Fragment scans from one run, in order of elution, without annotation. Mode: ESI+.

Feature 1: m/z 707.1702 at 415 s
184.8614 13
228.9613 9
254.9623 3
357.0641 3
366.8079 4
424.7557 3
495.2677 6
551.3304 6
552.3369 3
607.3900 5
663.4528 4
664.4532 4
705.4515 4
705.5107 4
707.1714 100

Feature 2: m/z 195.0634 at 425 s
68.9996 3
83.0195 12
98.0221 3
109.0036 6
110.0357 23
111.0191 4
123.0088 17
138.0343 100
139.0375 6
154.0399 4
195.0629 33

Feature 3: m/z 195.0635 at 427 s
69.0000 3
83.0185 8
109.0022 3
110.0351 26
111.0198 3
111.0360 3
123.0089 15
124.0790 2
138.0345 100
139.0369 5
195.0627 30

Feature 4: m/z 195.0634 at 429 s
69.0013 5
83.0182 18
97.0016 4
109.0015 9
110.0359 32
123.0090 32
138.0344 100
139.0365 5
141.1090 3
195.0632 31

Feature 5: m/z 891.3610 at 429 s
184.8648 2
415.1386 5
416.1397 2
891.3610 100

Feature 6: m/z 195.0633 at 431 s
83.0203 7
98.0193 3
109.0039 8
110.0351 26
123.0091 18
138.0343 100
139.0348 4
154.0436 3
195.0639 21

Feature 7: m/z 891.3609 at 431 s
228.9586 2
229.1206 2
266.8755 2
415.1352 4
587.5587 2
891.3600 100

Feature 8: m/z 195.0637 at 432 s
83.0197 5
109.0034 5
110.0350 35
123.0081 21
138.0343 100
139.0375 6
195.0630 27

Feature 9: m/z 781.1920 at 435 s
116.1083 5
184.8634 7
186.9712 7
228.9652 10
346.7804 3
367.8047 3
519.2541 3
588.5579 4
781.1882 100

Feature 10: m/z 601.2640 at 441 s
104.9544 5
184.8625 14
186.9675 7
187.9717 3
188.9361 2
226.8562 2
254.9600 2
519.2582 100
520.2590 29
521.2631 5
599.4349 3
599.5026 2

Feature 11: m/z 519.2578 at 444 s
104.9552 12
132.9527 1
166.9826 1
177.0444 1
182.8687 1
184.8626 4
186.9695 4
244.8275 1
517.3701 3
519.2570 100

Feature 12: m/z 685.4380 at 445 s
184.8666 1
186.9708 1
268.9802 1
519.2599 5
520.2619 1
521.2629 1
685.4380 100

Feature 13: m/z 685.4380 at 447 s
184.8636 1
186.9703 1
268.9818 1
519.2577 4
520.2596 1
685.4371 100

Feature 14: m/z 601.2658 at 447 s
104.9552 10
172.9525 5
184.8631 8
186.9697 12
196.9699 5
214.9460 3
244.9377 2
254.9637 3
266.8739 4
268.9829 6
284.7987 2
366.8037 2
519.2575 100
520.2609 34
521.2673 8
599.4124 2
599.4996 3

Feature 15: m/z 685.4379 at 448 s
104.9554 1
184.8629 1
186.9701 1
268.9805 1
519.2598 4
520.2596 1
685.4379 100

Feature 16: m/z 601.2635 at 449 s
104.9554 10
172.9533 3
175.0077 2
176.0385 3
184.8658 7
186.9693 18
209.9216 2
228.9624 2
266.8717 3
268.9873 4
519.2576 100
520.2594 34
521.2631 7
599.5508 4

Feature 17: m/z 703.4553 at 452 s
104.9540 5
172.9532 6
176.9873 3
186.9693 12
204.9040 3
228.9604 4
254.9642 3
266.8740 4
268.9828 9
447.0131 3
459.2037 3
495.2612 3
519.2574 3
520.2598 4
551.3222 4
607.3995 7
700.4116 17
701.4187 8
701.5314 3
703.4567 100

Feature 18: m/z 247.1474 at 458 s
107.0243 10
124.0527 100
125.0561 3
148.0560 24
149.0583 3
165.0852 10
166.9788 8
184.8604 4

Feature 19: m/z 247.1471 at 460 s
82.9033 5
107.0233 14
124.0531 100
125.0577 5
148.0563 31
149.0582 4
165.0852 6
166.9798 4

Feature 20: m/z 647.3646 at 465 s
104.9554 2
133.9542 1
172.9511 1
184.8626 2
185.8632 1
186.9696 2
196.9715 1
228.9651 1
266.8749 1
268.9814 2
273.1655 1
608.4169 3
609.4273 1
645.4639 1
645.5549 1
647.3643 100

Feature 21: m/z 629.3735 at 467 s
104.9560 17
172.9537 7
176.0394 8
184.8631 15
186.9692 15
196.9673 7
228.9632 8
268.9820 6
475.3123 5
626.5225 7
627.5342 12
629.3722 100

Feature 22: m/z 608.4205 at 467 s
71.9393 2
104.9545 14
128.9194 3
172.9517 3
176.9859 3
184.8629 4
186.9710 12
228.9634 3
254.9650 3
268.9794 5
359.2106 3
471.3000 4
605.3875 3
605.5671 2
606.4991 2
608.4193 100

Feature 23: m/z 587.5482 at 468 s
104.9562 6
132.9539 1
172.9541 1
176.0391 2
184.8631 2
186.9708 5
196.9682 1
204.8939 1
254.9652 2
268.9791 1
519.2609 16
520.2659 6
521.2665 1
585.4418 3
585.5353 4
587.5473 100

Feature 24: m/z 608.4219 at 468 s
104.9561 4
128.9198 2
176.0399 3
184.8621 5
186.9714 6
210.0298 2
214.9427 3
228.9617 4
268.9848 2
605.4445 2
608.4207 100

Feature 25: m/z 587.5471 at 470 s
104.9555 5
172.9509 2
175.0075 1
176.0391 3
184.8642 4
186.9691 5
254.9633 2
268.9826 2
287.0716 1
418.2513 1
519.2560 19
520.2602 6
521.2557 2
585.4434 7
585.5324 2
587.5469 100

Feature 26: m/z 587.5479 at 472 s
104.9569 4
166.9818 1
172.9528 3
176.0390 2
177.0430 1
184.8661 1
186.9685 4
189.9429 1
196.9738 1
240.9494 1
254.9677 1
268.9844 1
362.1735 1
418.2480 2
474.3053 1
519.2557 17
520.2607 5
521.2650 1
530.3672 1
585.4514 7
585.5284 3
587.5466 100

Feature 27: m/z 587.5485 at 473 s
104.9547 7
132.9561 1
166.9785 1
172.9529 3
176.0394 3
184.8621 3
186.9707 6
189.9453 1
266.8723 1
268.9800 1
319.9068 1
474.3087 1
519.2567 14
520.2608 5
521.2698 1
580.9299 1
585.4510 10
585.5334 2
587.5479 100

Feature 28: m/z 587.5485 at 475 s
90.9362 2
104.9563 7
158.9333 1
166.9806 1
176.0413 4
184.8633 2
186.9715 3
209.9229 1
240.9468 1
254.9590 2
268.9790 2
519.2595 14
520.2602 4
585.4481 20
585.5345 3
587.5479 100

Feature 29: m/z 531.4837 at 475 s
64.9305 2
104.9550 16
176.0397 2
184.8633 4
186.9691 6
196.9713 3
228.9621 2
531.4839 100

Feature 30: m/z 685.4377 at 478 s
186.9702 1
254.9625 1
268.9789 1
519.2587 1
520.2625 1
685.4376 100

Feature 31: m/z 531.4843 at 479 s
104.9546 11
107.9303 2
132.9542 2
137.0255 3
184.8632 5
186.9701 8
228.9598 2
282.9954 2
283.2463 2
531.4835 100

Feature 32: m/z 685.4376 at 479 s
104.9553 1
186.9701 1
268.9817 1
519.2574 2
520.2656 1
647.3681 1
685.4378 100

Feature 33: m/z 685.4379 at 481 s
104.9556 1
186.9703 1
268.9842 1
519.2574 2
520.2626 1
685.4374 100

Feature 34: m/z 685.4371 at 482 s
186.9694 1
519.2577 2
520.2578 1
685.4371 100

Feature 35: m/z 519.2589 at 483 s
104.9552 12
132.9558 3
176.0387 4
184.8617 3
186.9706 9
254.9654 2
284.9712 2
304.0597 2
437.1855 2
519.2579 100

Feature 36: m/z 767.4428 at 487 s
101.0325 2
102.0918 13
104.9573 5
172.9529 3
176.0382 4
186.9690 9
196.9698 3
235.9673 3
268.9832 7
519.2533 12
520.2607 4
590.3929 2
685.4363 100
686.4426 60
687.4426 14
765.4178 5

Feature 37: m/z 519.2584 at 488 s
64.9314 2
104.9548 10
172.9524 3
176.0394 4
184.8616 2
186.9708 9
196.9699 2
268.9833 2
301.1959 2
437.1835 3
517.3646 4
519.2584 100

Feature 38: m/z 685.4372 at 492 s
685.4373 100

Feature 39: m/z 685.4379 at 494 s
685.4376 100

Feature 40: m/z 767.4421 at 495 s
102.0902 9
685.4377 100
686.4406 50
687.4424 12

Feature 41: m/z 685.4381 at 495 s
685.4380 100

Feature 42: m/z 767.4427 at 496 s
102.0906 9
685.4390 100
686.4409 50
687.4454 12
703.4488 2

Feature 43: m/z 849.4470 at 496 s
104.9556 3
186.9700 2
685.4373 100
686.4398 53
687.4451 13
688.4509 3

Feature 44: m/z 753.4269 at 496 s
88.0713 9
685.4374 100
686.4412 49
687.4419 11

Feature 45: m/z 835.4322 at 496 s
173.0527 5
176.0402 2
685.4376 100
686.4407 50
687.4454 10
688.4483 2

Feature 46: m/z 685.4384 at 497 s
685.4382 100

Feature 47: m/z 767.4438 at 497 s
102.0900 7
685.4378 100
686.4417 46
687.4453 12

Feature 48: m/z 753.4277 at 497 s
88.0722 10
685.4374 100
686.4418 47
687.4456 10

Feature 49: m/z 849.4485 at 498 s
104.9551 4
186.9718 5
685.4377 100
686.4406 50
687.4446 11

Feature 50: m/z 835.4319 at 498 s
173.0529 2
175.0079 3
685.4384 100
686.4419 57
687.4433 13
688.4424 3

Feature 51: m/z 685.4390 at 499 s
685.4382 100

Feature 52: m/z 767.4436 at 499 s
102.0902 7
685.4377 100
686.4413 53
687.4437 11
688.4470 2

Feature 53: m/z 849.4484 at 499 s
104.9565 3
186.9702 3
685.4380 100
686.4419 48
687.4432 12

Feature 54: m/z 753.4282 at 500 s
88.0718 8
685.4371 100
686.4426 45
687.4447 11

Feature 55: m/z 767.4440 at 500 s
102.0903 8
685.4380 100
686.4418 49
687.4459 12

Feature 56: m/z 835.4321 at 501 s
173.0518 3
175.0086 2
685.4385 100
686.4413 53
687.4448 14

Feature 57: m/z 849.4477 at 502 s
104.9557 3
186.9702 3
685.4376 100
686.4407 50
687.4442 12
688.4456 2

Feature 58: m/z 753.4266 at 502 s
88.0723 4
685.4376 100
686.4407 52
687.4432 14
688.4453 2

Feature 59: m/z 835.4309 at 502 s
173.0504 2
685.4377 100
686.4401 54
687.4443 11

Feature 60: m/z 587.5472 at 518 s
90.9374 2
104.9551 3
172.9512 3
176.0394 3
176.9885 2
186.9692 3
196.9678 2
203.0400 2
519.2559 13
520.2576 7
547.9021 2
584.5189 2
585.4422 2
585.5339 11
587.5483 100

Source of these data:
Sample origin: Paenibacillus
Instrument: impact HD
Study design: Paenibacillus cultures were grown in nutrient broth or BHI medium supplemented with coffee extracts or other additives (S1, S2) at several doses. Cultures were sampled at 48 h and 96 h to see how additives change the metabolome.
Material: bacterial culture extract
Time: 96 h
Medium: BHI
Data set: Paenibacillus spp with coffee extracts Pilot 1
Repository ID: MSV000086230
